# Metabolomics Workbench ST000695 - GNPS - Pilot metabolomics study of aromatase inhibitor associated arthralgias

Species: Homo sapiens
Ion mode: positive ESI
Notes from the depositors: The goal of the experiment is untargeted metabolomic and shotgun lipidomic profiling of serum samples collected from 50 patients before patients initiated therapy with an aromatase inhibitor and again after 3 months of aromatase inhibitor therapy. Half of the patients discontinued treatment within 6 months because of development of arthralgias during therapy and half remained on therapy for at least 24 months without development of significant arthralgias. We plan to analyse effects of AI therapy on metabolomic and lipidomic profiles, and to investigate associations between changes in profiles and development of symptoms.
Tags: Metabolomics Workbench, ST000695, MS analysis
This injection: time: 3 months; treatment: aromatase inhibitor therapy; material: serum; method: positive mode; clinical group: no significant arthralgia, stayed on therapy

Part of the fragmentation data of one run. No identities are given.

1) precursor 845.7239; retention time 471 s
184.0733 19
787.6669 100
845.7174 14

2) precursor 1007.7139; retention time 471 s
184.0739 12
813.6837 100
1007.7096 21

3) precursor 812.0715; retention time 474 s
184.0733 100
185.0772 3
264.2685 13
265.2715 7
613.6112 8
626.5829 9
627.5876 7
628.5896 11
630.6134 5
631.6187 25
652.5983 9
653.6041 4
750.5798 17
751.5781 11
752.5840 16
776.5891 17
777.5950 9
787.6680 49
788.6696 30
793.6747 58
809.6481 68

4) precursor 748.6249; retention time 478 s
184.0741 18
607.5670 40
748.6172 100

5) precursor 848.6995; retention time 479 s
184.0736 49
789.5696 7
790.6281 100

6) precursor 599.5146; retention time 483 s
59.0632 19
195.0394 2
298.3524 3
299.2599 2
550.6299 52
564.5010 8
597.5935 5
599.5150 100

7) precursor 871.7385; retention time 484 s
184.0734 13
813.6824 100
871.7369 12

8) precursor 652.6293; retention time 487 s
59.0633 13
195.0365 1
617.5565 9
634.5989 25
635.4020 5
643.5161 8
652.6306 100

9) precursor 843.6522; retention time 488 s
184.0732 100
185.0786 16
383.2422 7
495.4108 5
496.3998 13
618.6208 7
780.6768 12
784.5739 15
785.5909 79
785.6445 37
798.6815 12
837.6671 4
840.9644 6

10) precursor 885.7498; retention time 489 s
184.0735 14
766.5946 4
825.6675 14
827.6927 100
885.7418 10

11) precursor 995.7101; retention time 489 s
184.0728 12
801.6827 100
995.7092 21

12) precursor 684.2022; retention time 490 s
73.0521 1
147.0667 1
207.0319 2
221.0843 4
225.0454 1
267.0001 2
281.0495 3
295.1033 1
324.9909 1
341.0189 17
355.0705 9
359.0315 1
400.9865 3
429.0896 28
489.0626 2
489.9543 1
684.1996 100

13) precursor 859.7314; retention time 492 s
184.0735 15
801.6838 100
859.7327 19

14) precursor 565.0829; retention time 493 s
116.9679 3
195.0374 27
268.9471 5
310.9907 4
329.0087 12
353.0497 5
371.0543 100
550.6309 34

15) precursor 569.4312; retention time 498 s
59.0597 2
59.0702 2
195.0385 2
448.9956 3
449.0207 2
569.4319 100

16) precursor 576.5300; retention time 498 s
239.0959 2
559.3818 3
559.4853 20
576.5370 100

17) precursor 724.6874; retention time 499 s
59.0633 5
165.0926 1
203.1783 3
264.2643 2
361.2640 4
361.2777 6
427.0082 2
451.3414 2
468.3646 4
603.0363 6
609.5905 1
621.0382 5
648.6147 2
689.5009 4
707.6358 2
724.6934 100

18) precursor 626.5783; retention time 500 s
327.2933 12
339.2845 8
341.3112 5
591.5313 100
609.5715 5

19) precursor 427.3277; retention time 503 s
59.0597 3
101.0587 3
162.9469 13
184.0756 4
195.0316 4
222.0149 2
232.9880 7
264.2760 13
286.1988 1
324.3261 4
410.2737 11
418.3202 18
418.3362 2
427.3265 100

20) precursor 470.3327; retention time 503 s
59.0546 5
87.0435 4
117.0925 7
419.8492 5
440.3332 5
453.3036 54
453.3329 17
470.3291 100

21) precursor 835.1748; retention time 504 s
125.0005 1
184.0741 6
361.2696 1
392.3907 1
474.3606 1
518.8635 1
519.3655 1
612.6183 1
614.6353 2
615.6314 3
632.6362 3
633.6385 3
652.6017 1
693.6247 1
694.6141 1
776.5878 2
776.6122 2
778.6116 1
794.5762 1
805.1396 1
805.6360 7
815.7072 4
816.7082 1
832.5054 1
832.5881 1
833.5815 1
833.6497 1
835.1774 100

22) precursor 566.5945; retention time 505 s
59.0630 25
195.0327 3
196.0407 3
265.2829 2
268.2646 1
310.3280 2
311.3033 3
371.0370 1
371.0659 3
372.0591 6
476.3073 6
476.3269 1
531.5200 5
536.3281 2
549.4601 1
549.4991 3
549.5290 6
566.5986 100

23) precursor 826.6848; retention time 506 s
184.0730 36
654.6135 11
767.5790 5
768.5971 7
778.6080 26
815.6993 100
816.6992 9

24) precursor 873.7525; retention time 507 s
184.0736 16
815.7000 100
873.7539 13

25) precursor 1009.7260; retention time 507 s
184.0734 13
815.6995 100
1009.7289 21

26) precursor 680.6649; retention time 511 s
59.0631 12
264.2686 2
439.2036 1
495.2657 3
551.3265 3
604.6058 4
607.3944 4
622.6150 1
662.6478 2
663.4524 12
680.6675 100

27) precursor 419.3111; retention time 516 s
59.0634 11
71.0870 12
85.1015 16
116.9660 5
127.1502 22
145.1256 4
149.0246 97
167.0300 11
180.9742 4
184.0707 4
195.0327 20
208.1356 4
217.0193 11
225.1241 4
275.1634 14
293.1722 16
314.9841 58
358.9337 5
383.2593 3
384.2186 7
384.2878 3
384.3127 3
401.2705 3
401.3441 7
402.2934 12
402.3201 3
402.3427 9
419.3144 100

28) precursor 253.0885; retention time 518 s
59.0632 40
116.9684 57
134.9791 6
195.0365 100
253.0893 11

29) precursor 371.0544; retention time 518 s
59.0627 16
116.9680 33
129.0546 3
184.8531 3
195.0355 75
232.9841 4
252.9574 3
268.2631 6
268.9485 11
295.0057 3
310.9791 9
311.0033 16
329.0013 32
353.0446 4
371.0546 100

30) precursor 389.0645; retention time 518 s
116.9686 27
134.9789 4
195.0364 100
371.0543 19
389.0664 8

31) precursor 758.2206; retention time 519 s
147.0655 2
149.0438 1
184.0741 10
207.0311 1
221.0827 3
225.0396 1
266.9978 1
281.0523 12
295.1004 1
299.0646 1
326.9657 1
341.0194 7
355.0722 5
359.0318 1
400.9868 1
415.0336 6
429.0899 9
503.1075 11
563.0836 1
741.2097 1
758.2209 100

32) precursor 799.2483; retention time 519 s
59.0626 10
184.0727 10
217.0170 33
411.0483 50
587.0557 4
587.0800 3
605.0552 4
605.0790 8
781.0804 5
796.6558 2
799.2478 100

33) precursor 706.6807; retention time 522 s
59.0634 9
59.0852 1
109.0970 1
161.1280 1
184.0740 1
195.0370 1
262.2491 1
333.2758 8
339.2875 4
367.3264 2
385.3470 12
407.3102 2
409.3289 2
630.6236 3
671.5563 10
688.6417 1
689.5621 7
706.6784 100

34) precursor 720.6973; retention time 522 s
59.0630 8
184.0722 2
579.5348 17
644.6417 4
685.4769 3
685.6653 1
703.4852 2
718.3566 1
720.6984 100

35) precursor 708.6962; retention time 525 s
59.0630 9
195.0355 1
264.2663 1
265.2697 1
385.3416 2
386.3409 1
386.3593 1
439.2039 1
495.2626 3
551.3312 3
593.5778 1
607.3814 2
607.4097 2
645.6357 10
650.6378 2
650.6572 1
651.1937 1
663.4496 11
663.6495 3
667.2364 6
667.3293 12
667.3630 3
673.5495 2
673.5797 3
690.6422 2
691.4876 4
691.5554 2
708.6948 100

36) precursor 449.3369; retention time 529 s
59.0628 48
59.0833 2
81.0739 2
116.9657 3
116.9768 2
195.0378 20
196.0373 5
197.0375 3
253.0932 3
254.0893 2
254.9990 8
255.0851 3
255.1196 9
368.3370 11
419.3135 10
432.1915 3
449.3354 100

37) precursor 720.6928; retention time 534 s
59.0630 5
184.0730 7
308.2916 2
347.2925 3
369.3522 16
579.5374 57
621.6308 3
626.6099 2
644.6278 4
685.5580 2
685.5861 3
702.6371 2
702.6711 2
703.6011 4
720.6907 100

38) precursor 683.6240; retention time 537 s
59.0636 26
135.1195 4
303.2737 4
318.3095 6
367.3369 10
368.3413 23
382.4092 5
383.3175 17
384.3206 57
385.3468 69
386.3518 90
409.3362 22
410.3372 40
494.3971 6
550.5059 9
578.5159 33
578.5428 5
620.6232 22
623.2921 6
638.6293 11
638.6614 19
647.6735 6
665.6190 10
665.6631 100
666.4550 7
666.4781 4
672.6077 4
672.6337 49

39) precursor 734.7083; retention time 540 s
59.0624 9
184.0734 17
268.2987 1
356.9764 1
369.3586 3
371.3631 1
385.0173 2
435.3441 3
437.3615 5
463.3746 5
489.4017 3
491.4014 1
547.4824 2
573.4691 3
573.5045 2
601.5089 3
609.2692 3
634.6367 2
635.6546 10
658.6485 4
675.5681 2
699.4394 1
716.5783 1
716.6122 2
716.6917 1
717.4888 6
717.5953 4
734.7106 100

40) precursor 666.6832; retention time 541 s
59.0623 7
259.2409 2
264.2620 2
278.2842 3
279.2834 2
280.3000 3
298.3138 4
311.2896 2
311.3033 1
369.3547 13
441.2894 2
606.5222 2
607.5528 2
621.3085 4
630.6447 5
631.3731 2
631.5532 5
631.5836 1
647.4506 9
647.4748 6
648.5926 2
648.6490 40
648.6766 6
649.3130 5
649.5760 2
649.6237 2
666.6799 100

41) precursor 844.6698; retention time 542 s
116.9680 6
184.0741 30
185.0757 3
195.0356 100
632.6383 4
786.6019 75

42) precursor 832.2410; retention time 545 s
184.0719 2
207.0308 1
221.0835 3
267.0004 1
281.0514 6
295.1085 1
299.0594 1
326.9706 1
341.0166 3
355.0695 24
400.9791 1
415.0402 3
429.0879 4
489.0543 1
503.1034 3
577.1250 2
649.5077 1
773.5051 2
815.2132 1
832.2375 100

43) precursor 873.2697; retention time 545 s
59.0627 5
184.0750 8
185.0697 1
185.0824 1
195.0368 2
355.0656 1
758.5673 1
814.6290 1
814.6766 3
815.6666 1
815.6964 1
855.7285 1
856.6837 1
873.2631 100

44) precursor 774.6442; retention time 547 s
59.0630 4
111.0939 8
184.0730 100
184.1006 3
195.0383 7
207.0286 11
221.0942 8
222.0871 19
223.0824 3
280.2603 11
297.1041 5
297.1229 4
370.1340 9
385.2821 4
443.1331 5
476.4785 10
711.3639 21
711.4016 12
756.6943 9
757.2631 6
757.3816 9

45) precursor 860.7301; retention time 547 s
116.9677 1
184.0731 2
195.0365 11
196.0371 3
197.0377 1
217.0212 1
547.4637 3
549.4961 2
561.4498 9
563.4643 20
565.4896 3
573.4814 11
575.5008 9
587.4631 5
589.4772 8
589.5016 2
601.5135 9
666.6058 4
666.6345 1
761.5942 1
800.5769 1
802.6578 2
802.6855 1
807.7087 1
842.6541 1
843.7079 9
843.7746 3
860.7275 100

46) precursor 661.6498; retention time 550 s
346.3360 9
360.3518 9
626.6118 100
661.6447 19

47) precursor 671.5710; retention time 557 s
147.1159 3
175.1481 5
229.2034 3
233.2185 3
243.2085 6
273.2680 3
303.2401 7
313.2811 7
367.3362 4
367.3447 4
369.3531 100
636.6009 28
671.5723 90

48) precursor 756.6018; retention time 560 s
184.0732 3
337.2427 15
355.2508 4
360.3562 1
397.2899 2
696.5862 30
721.5972 1
756.6025 100

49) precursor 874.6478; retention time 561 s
217.0177 44
680.6182 96
874.6456 100

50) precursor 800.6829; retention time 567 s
264.2686 18
502.4983 17
599.5027 4
782.7363 100
800.6744 27

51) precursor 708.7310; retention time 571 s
59.0642 10
233.2274 3
277.2153 4
295.2231 8
313.2757 3
367.3374 4
369.3532 51
370.3589 4
411.3690 7
439.1996 3
495.2685 7
551.3162 4
607.3932 8
651.1932 8
655.4238 6
663.4528 16
667.2321 24
668.2585 3
673.4117 3
673.6058 9
673.6482 8
690.6749 3
691.4398 4
691.5597 3
691.6306 3
691.6616 8
691.7286 3
708.7284 100
